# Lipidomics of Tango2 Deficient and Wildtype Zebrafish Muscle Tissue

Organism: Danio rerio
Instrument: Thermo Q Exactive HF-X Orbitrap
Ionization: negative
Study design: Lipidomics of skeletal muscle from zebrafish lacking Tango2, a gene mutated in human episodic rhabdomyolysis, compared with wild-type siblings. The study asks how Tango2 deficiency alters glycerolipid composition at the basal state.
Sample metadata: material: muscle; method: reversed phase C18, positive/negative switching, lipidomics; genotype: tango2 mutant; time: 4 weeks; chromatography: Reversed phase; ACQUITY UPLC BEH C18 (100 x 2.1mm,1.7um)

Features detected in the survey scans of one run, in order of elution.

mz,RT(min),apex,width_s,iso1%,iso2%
521.4948,8.81,9.8e5,9,-,-
851.1064,8.81,5.9e5,10,-,-
902.5835,8.84,1.0e6,12,-,-
837.0918,8.84,6.1e5,10,-,-
746.4806,8.84,5.7e5,5,-,-
669.0513,8.84,5.3e5,10,-,-
782.5379,8.86,1.8e6,14,-,-
662.4790,8.86,1.7e6,6,-,-
218.8567,8.86,1.3e6,9,-,-
891.5544,8.86,1.2e6,10,-,-
735.5851,8.86,7.0e5,28,-,-
942.5524,8.88,1.7e6,9,52,-
722.5046,8.88,1.7e6,5,-,-
600.4686,8.88,9.2e5,13,-,-
768.4998,8.90,4.5e6,8,-,-
743.4912,8.90,4.3e6,8,42,13
1680.1243,8.90,3.3e6,8,85,46
864.5332,8.90,2.4e6,8,60,52
1623.0505,8.90,4.5e5,14,-,-
1640.0750,8.92,4.5e6,8,108,68
892.5760,8.92,4.2e6,9,52,-
593.1242,8.92,4.2e6,8,54,46
1654.1126,8.92,4.2e6,10,85,44
734.4784,8.92,3.2e6,9,52,-
1549.1029,8.92,2.5e6,6,110,38
1552.0593,8.92,2.2e6,9,101,-
780.4841,8.92,1.7e6,16,59,-
783.5399,8.92,1.1e6,9,-,-
816.4969,8.92,7.7e5,8,-,-
921.1729,8.92,6.9e5,18,-,-
1666.0934,8.94,4.1e6,8,111,75
1566.0625,8.94,3.1e6,9,-,-
1711.0890,8.94,1.6e6,9,129,101
630.4794,8.94,1.4e6,9,42,-
1473.0714,8.94,1.4e6,5,-,-
1635.0537,8.94,1.1e6,6,114,-
1512.0697,8.94,7.5e5,5,-,-
275.2023,8.94,5.7e5,6,-,-
748.5185,8.96,3.8e6,9,42,-
1617.0832,8.96,3.2e6,10,-,-
218.8624,8.96,3.2e6,11,-,-
854.5574,8.96,2.5e6,9,58,-
1578.0769,8.96,2.5e6,9,103,-
1592.0724,8.96,2.4e6,8,-,-
1605.0963,8.96,2.3e6,9,-,-
1737.1054,8.96,1.6e6,8,108,51
1354.7920,8.96,1.2e6,6,57,-
369.3380,8.96,1.1e6,8,-,-
1689.0947,8.96,8.8e5,6,-,-
905.5257,8.96,8.4e5,8,-,-
844.5534,8.98,2.3e6,6,40,-
686.5238,8.98,2.3e6,9,38,-
1662.0765,8.98,1.6e6,7,-,-
828.5233,8.98,1.4e6,7,-,-
1687.0824,8.98,1.4e6,6,-,-
487.1835,8.98,1.0e6,244,-,-
904.5240,8.98,8.4e5,6,-,-
293.1794,8.98,5.9e5,38,-,-
890.5746,9.00,5.5e6,6,49,-
753.5291,9.00,4.6e6,24,27,-
820.5530,9.00,4.5e6,16,54,-
688.4939,9.00,2.0e6,14,48,-
1173.7618,9.00,1.4e6,5,-,-
760.5293,9.00,1.2e6,8,72,-
828.5786,9.00,1.2e6,13,-,-
794.5397,9.00,1.2e6,5,-,-
1675.0728,9.00,1.0e6,9,83,-
718.4845,9.00,9.3e5,9,-,-
791.4684,9.00,7.4e5,10,-,-
1694.1275,9.00,7.3e5,14,-,-
804.5570,9.03,5.1e6,7,49,-
772.4945,9.03,1.5e6,5,-,-
795.5201,9.03,1.4e6,5,-,-
784.5516,9.03,1.1e6,13,63,-
1690.0972,9.03,7.4e5,6,-,-
722.4793,9.05,1.5e6,8,-,-
783.5042,9.07,9.4e5,9,-,-
757.4893,9.07,8.5e5,14,-,-
821.5172,9.07,8.0e5,14,-,-
1730.1381,9.07,6.5e5,8,-,-
1665.9678,9.07,6.3e5,6,-,-
860.6034,9.09,7.7e5,6,-,-
651.0566,9.09,7.1e5,33,-,-
793.5061,9.11,4.9e6,6,54,19
933.5529,9.11,4.3e6,8,46,-
1175.7804,9.11,3.6e6,6,71,28
867.5397,9.11,1.2e6,5,-,-
1693.1204,9.11,8.1e5,8,-,-
726.6462,9.11,3.9e5,9,-,-
411.0057,9.11,3.3e5,9,-,-
880.5731,9.13,5.2e6,6,59,17
729.6174,9.13,4.0e6,25,58,19
1516.0425,9.13,2.8e6,6,90,52
819.5182,9.13,1.6e6,8,52,-
709.6481,9.13,1.5e6,24,52,-
327.2331,9.13,1.4e6,11,-,-
746.6125,9.13,1.1e6,30,-,-
973.4441,9.13,1.1e6,8,90,-
928.6007,9.13,8.1e5,8,-,-
699.6196,9.13,5.7e5,6,-,-
1574.0260,9.15,5.1e6,6,91,-
1578.0578,9.15,5.0e6,6,105,-
854.4987,9.15,3.9e6,6,-,-
756.4846,9.15,1.7e6,20,-,-
1554.0698,9.15,1.6e6,20,112,-
886.4361,9.15,9.7e5,5,-,-
279.2331,9.15,8.5e5,6,-,-
1529.0492,9.15,7.7e5,14,-,-
607.5695,9.15,6.5e5,9,-,-
823.0767,9.15,4.3e5,5,-,-
1592.0780,9.17,5.3e6,15,101,-
1542.0577,9.17,4.2e6,6,79,-
521.4948,9.17,4.9e5,14,-,-
845.5209,9.19,5.0e6,9,55,-
746.4870,9.19,1.2e6,10,-,-
676.4938,9.19,1.1e6,5,-,-
1650.0761,9.19,8.2e5,14,-,-
744.4996,9.22,5.5e6,8,-,-
1566.0617,9.22,3.3e6,11,114,-
868.5750,9.22,2.5e6,7,66,-
780.5556,9.22,1.2e6,9,-,-
1683.1387,9.22,1.2e6,14,-,-
1530.0657,9.22,7.8e5,6,-,-
306.9991,9.22,6.4e5,16,-,-
719.4668,9.24,3.4e6,13,64,26
1637.0667,9.24,3.4e6,6,100,-
218.8613,9.24,2.9e6,16,-,-
1698.1349,9.24,2.5e6,6,106,53
816.5191,9.24,1.6e6,9,48,-
1701.1054,9.24,8.7e5,10,-,-
1648.0956,9.24,8.0e5,8,-,-
1580.0876,9.26,4.2e6,19,94,-
1642.0992,9.26,4.2e6,16,105,-
1589.0968,9.26,2.2e6,6,59,-
1612.0650,9.26,1.6e6,9,154,-
1587.0512,9.26,1.4e6,6,-,-
1673.0987,9.26,8.7e5,5,-,-
747.4947,9.26,7.3e5,11,-,-
1689.0995,9.28,4.0e6,9,77,50
1616.0764,9.28,3.8e6,8,106,-
775.5434,9.28,3.1e6,8,-,-
1614.1024,9.28,2.2e6,5,110,-
301.2172,9.28,2.1e6,8,-,-
892.5345,9.28,1.6e6,6,-,-
480.3102,9.28,1.3e6,5,-,-
1675.0904,9.28,1.0e6,14,-,-
1656.1265,9.30,5.4e6,11,105,-
697.5309,9.30,5.3e6,8,56,-
757.5523,9.30,3.7e6,8,71,-
1668.1152,9.30,2.0e6,16,99,44
1621.0980,9.30,1.9e6,6,-,-
841.5376,9.30,1.7e6,9,-,-
870.5685,9.32,5.2e6,5,51,-
901.5823,9.32,3.1e6,8,-,-
745.4814,9.32,2.4e6,11,-,-
719.5885,9.32,1.4e6,18,-,-
866.5709,9.34,2.7e6,10,64,-
718.4836,9.34,2.6e6,5,61,-
796.5526,9.34,2.3e6,6,-,-
839.5417,9.36,5.5e6,6,37,-
769.5026,9.36,1.8e6,11,-,-
676.4938,9.36,1.8e6,8,-,-
686.4777,9.36,1.4e6,9,-,-
935.5586,9.36,9.8e5,20,-,-
889.5824,9.36,9.8e5,9,-,-
1589.0690,9.38,2.0e6,9,-,-
770.5059,9.38,1.7e6,10,-,-
1650.1281,9.38,1.6e6,5,-,-
879.5035,9.38,1.5e6,15,-,-
1614.0772,9.38,1.4e6,9,-,-
279.2329,9.38,1.3e6,8,-,-
1625.0991,9.38,8.1e5,10,-,-
286.9928,9.38,7.7e5,12,-,-
1684.1567,9.38,7.4e5,5,-,-
849.5671,9.40,5.3e6,8,-,-
860.5830,9.40,3.0e6,8,48,-
921.5529,9.40,2.6e6,10,59,-
767.4858,9.40,1.8e6,11,-,-
818.5350,9.40,1.7e6,8,-,-
768.4912,9.40,1.5e6,10,-,-
1522.1210,9.40,1.3e6,5,-,-
742.4748,9.40,1.2e6,6,-,-
1615.0833,9.43,3.6e6,8,-,-
277.2175,9.43,2.7e6,6,-,-
1530.0612,9.43,1.8e6,12,86,-
1574.0863,9.43,1.5e6,6,-,-
1591.0816,9.43,9.3e5,9,-,-
830.5367,9.45,4.9e6,8,51,-
868.5393,9.45,3.6e6,6,-,-
893.5566,9.45,2.2e6,6,84,-
817.5322,9.45,1.4e6,8,-,-
1588.0615,9.45,1.3e6,13,-,-
863.5204,9.45,1.2e6,9,-,-
669.4532,9.45,1.1e6,8,-,-
826.9873,9.45,1.1e6,9,-,-
730.5334,9.45,9.2e5,10,-,-
559.0358,9.45,7.3e5,12,-,-
1599.0969,9.45,6.4e5,11,-,-
892.5907,9.47,2.4e6,6,-,-
842.5739,9.47,2.1e6,9,-,-
703.5132,9.47,1.6e6,7,-,-
306.9991,9.47,8.7e5,10,-,-
784.5514,9.49,5.3e6,7,44,-
1639.0846,9.49,4.8e6,7,73,84
1492.0446,9.49,3.2e6,10,89,76
383.3540,9.49,2.3e6,9,-,-
695.4676,9.49,1.9e6,11,48,-
706.4843,9.49,1.4e6,8,-,-
700.5380,9.49,1.3e6,14,-,-
823.5291,9.49,1.1e6,5,-,-
724.5310,9.51,2.5e6,7,62,-
725.4983,9.51,1.1e6,7,-,-
651.0565,9.51,8.0e5,14,-,-
1542.0576,9.53,5.3e6,7,110,-
864.5810,9.53,2.9e6,7,-,-
1678.1046,9.53,2.0e6,18,-,-
473.2834,9.53,1.5e6,7,-,-
842.5353,9.55,4.5e6,12,-,-
806.5723,9.55,3.8e6,7,57,-
549.5267,9.55,3.2e6,6,31,-
1715.1175,9.55,2.6e6,6,113,51
811.5719,9.55,1.9e6,9,-,-
855.5860,9.55,1.6e6,5,-,-
1225.7456,9.57,1.0e6,7,-,-
1670.1328,9.59,3.4e6,12,-,-
1672.1440,9.59,3.1e6,15,60,-
918.5511,9.59,2.8e6,9,-,-
1576.0772,9.59,2.8e6,5,113,74
844.0702,9.59,1.5e6,7,-,-
1630.1147,9.59,1.2e6,14,-,-
1603.0846,9.59,1.0e6,9,-,-
327.2334,9.61,3.5e6,10,-,-
480.3099,9.61,1.8e6,5,-,-
1626.0763,9.61,1.3e6,6,117,-
255.2330,9.61,1.3e6,22,-,-
1666.1319,9.63,4.0e6,5,82,-
218.8595,9.65,5.4e6,7,-,-
868.5545,9.65,2.4e6,10,-,-
1653.1035,9.65,1.2e6,10,-,-
812.5254,9.67,5.1e6,6,-,-
774.5106,9.67,4.9e6,7,62,-
579.5377,9.67,3.0e6,7,-,-
838.4381,9.67,1.8e6,5,-,-
1579.0926,9.67,1.3e6,12,-,-
846.5300,9.69,5.2e6,7,-,-
785.5188,9.69,4.9e6,6,-,-
836.5338,9.69,4.5e6,7,43,-
700.4941,9.69,4.1e6,6,-,-
1671.1395,9.69,4.0e6,12,-,-
908.5455,9.69,3.6e6,5,-,-
716.5707,9.69,2.7e6,5,-,-
893.5684,9.69,2.3e6,6,-,-
281.2488,9.69,2.2e6,9,-,-
485.2743,9.69,2.1e6,5,-,-
1697.1467,9.69,2.0e6,5,-,-
896.5382,9.69,1.4e6,5,-,-
881.5594,9.71,5.5e6,5,-,-
878.5029,9.71,5.3e6,8,52,47
907.5376,9.71,3.4e6,5,-,-
293.1794,9.71,3.1e6,6,-,-
309.1744,9.71,2.7e6,5,-,-
735.5832,9.71,1.9e6,7,-,-
793.5230,9.71,1.6e6,10,-,-
926.5937,9.71,1.5e6,7,-,-
231.9318,9.73,4.5e6,10,-,-
840.4755,9.73,4.0e6,4,-,-
928.6085,9.73,2.2e6,7,-,-
746.6102,9.73,1.6e6,7,-,-
702.5102,9.77,5.4e6,8,41,-
711.5465,9.77,1.3e6,13,-,-
1556.0926,9.82,3.8e6,6,66,-
860.5846,9.82,3.6e6,6,60,-
832.5538,9.82,3.5e6,6,46,-
1530.0854,9.82,3.4e6,5,59,-
1568.0711,9.82,2.6e6,6,-,-
1615.0889,9.82,1.3e6,7,154,-
946.6198,9.84,5.0e6,6,54,-
830.4997,9.84,2.9e6,7,51,-
746.5795,9.84,2.8e6,7,-,-
1542.1077,9.84,1.8e6,7,-,-
1506.0684,9.84,1.8e6,7,95,-
949.4439,9.84,1.5e6,6,-,-
435.0224,9.84,1.4e6,23,-,-
1665.1322,9.84,1.2e6,8,-,-
674.5141,9.84,1.0e6,6,-,-
1578.0588,9.86,5.4e6,7,85,53
327.2337,9.86,4.7e6,8,31,-
616.4996,9.86,3.3e6,6,59,-
1691.1176,9.86,2.7e6,4,102,-
1641.1045,9.86,2.3e6,11,-,-
1717.1354,9.86,1.8e6,7,-,-
1482.0659,9.86,1.8e6,5,-,-
452.2789,9.86,1.7e6,5,-,-
508.4745,9.88,5.4e6,7,47,-
642.5151,9.88,4.8e6,6,37,-
870.5886,9.88,3.5e6,10,52,-
844.5817,9.88,1.8e6,16,-,-
1593.1302,9.88,1.1e6,9,-,-
920.1677,9.88,1.0e6,16,-,-
1672.1566,9.90,5.5e6,6,98,64
218.8530,9.90,4.9e6,24,-,-
1660.1585,9.90,3.9e6,7,89,-
1508.0852,9.90,2.9e6,12,-,-
1613.1322,9.90,2.4e6,7,-,-
1008.9031,9.90,2.0e6,11,-,-
818.5339,9.90,1.6e6,10,-,-
1510.1030,9.90,1.4e6,11,-,-
788.1281,9.90,1.3e6,7,-,-
1619.1498,9.90,1.2e6,5,-,-
1684.1570,9.92,4.3e6,5,92,76
905.6142,9.92,2.2e6,10,-,-
1543.1030,9.92,1.8e6,16,-,-
1503.0676,9.92,1.4e6,6,-,-
737.5404,9.92,8.7e5,5,-,-
648.0462,9.92,7.0e5,16,-,-
688.4948,9.94,3.1e6,6,46,-
1541.0798,9.94,2.7e6,5,-,-
906.6178,9.94,2.4e6,7,-,-
848.5844,9.94,2.4e6,10,55,-
700.5304,9.94,1.8e6,7,-,-
1517.1183,9.94,1.7e6,6,-,-
729.6171,9.94,1.3e6,15,-,-
760.5577,9.96,4.2e6,7,60,-
1007.8998,9.96,3.2e6,10,-,-
1518.1187,9.96,2.9e6,6,55,-
1452.0479,9.96,2.4e6,6,128,-
1017.8397,9.96,2.2e6,8,91,49
797.5213,9.96,2.0e6,12,-,-
733.4829,9.96,1.3e6,7,-,-
738.5445,9.96,1.2e6,11,-,-
1505.1351,9.98,4.3e6,7,100,69
1537.1100,9.98,3.7e6,6,94,-
1478.0643,9.98,3.3e6,11,-,-
869.5581,9.98,2.8e6,6,-,-
798.5682,9.98,1.9e6,7,-,-
870.5522,10.00,3.1e6,7,-,-
1509.0895,10.00,2.6e6,11,-,-
1504.0776,10.00,2.5e6,10,-,-
1566.0834,10.00,2.2e6,9,-,-
794.5343,10.00,2.0e6,6,-,-
856.5139,10.00,1.7e6,16,-,-
666.5113,10.00,1.4e6,15,-,-
570.5116,10.00,1.0e6,5,-,-
890.5940,10.02,4.9e6,7,62,-
697.4829,10.02,2.6e6,11,51,-
874.5573,10.02,2.3e6,11,-,-
858.5652,10.02,2.3e6,10,-,-
1501.1077,10.02,1.3e6,5,-,-
279.2334,10.04,4.4e6,9,-,-
743.4857,10.04,4.3e6,7,51,-
832.5531,10.04,2.9e6,11,-,-
255.2329,10.04,1.9e6,16,-,-
480.3099,10.04,1.5e6,12,-,-
419.2573,10.04,9.6e5,5,-,-
1648.1563,10.06,5.2e6,6,95,-
218.8569,10.06,4.7e6,11,-,-
1705.1370,10.06,2.1e6,5,-,-
1617.1083,10.06,1.1e6,10,-,-
1772.1108,10.08,5.2e6,5,138,-
1721.0905,10.08,3.9e6,7,110,65
863.5130,10.08,1.3e6,9,-,-
825.5874,10.10,4.2e6,6,-,-
303.2332,10.10,1.5e6,6,-,-
630.5150,10.12,5.4e6,7,51,-
696.4989,10.12,3.3e6,7,-,-
1693.1356,10.12,2.8e6,9,116,85
741.5198,10.12,2.7e6,6,-,-
630.0451,10.12,1.1e6,9,-,-
688.4946,10.14,4.9e6,10,50,-
1582.1389,10.14,3.5e6,5,-,-
723.5212,10.14,2.3e6,5,-,-
1484.0778,10.14,2.1e6,6,-,-
844.5898,10.14,1.6e6,7,-,-
1611.1430,10.16,4.4e6,12,-,-
750.5257,10.16,3.8e6,13,-,-
807.5781,10.16,2.5e6,7,-,-
1634.1621,10.16,1.9e6,5,-,-
862.0307,10.16,1.3e6,10,-,-
756.5215,10.16,1.2e6,6,-,-
1539.1095,10.18,2.7e6,12,84,-
922.6223,10.18,2.7e6,5,-,-
1552.1309,10.18,1.9e6,5,-,-
884.5970,10.18,1.4e6,12,-,-
1570.1714,10.20,3.2e6,4,-,-
1686.1741,10.20,3.0e6,5,107,81
797.5392,10.20,3.0e6,7,-,-
1542.0927,10.20,2.9e6,9,75,-
1668.1348,10.20,1.6e6,9,-,-
411.3847,10.20,1.4e6,5,-,-
923.5689,10.24,5.6e6,6,63,-
1504.0798,10.24,4.6e6,7,112,91
1517.1169,10.24,2.4e6,6,-,-
436.2839,10.24,2.4e6,8,-,-
1464.1050,10.24,2.3e6,6,80,-
1514.1208,10.24,1.7e6,6,-,-
1480.0754,10.24,1.6e6,16,-,-
814.5646,10.24,1.1e6,12,-,-
1452.1056,10.26,4.5e6,5,28,-
810.5686,10.26,4.0e6,7,48,-
848.5857,10.26,2.8e6,7,-,-
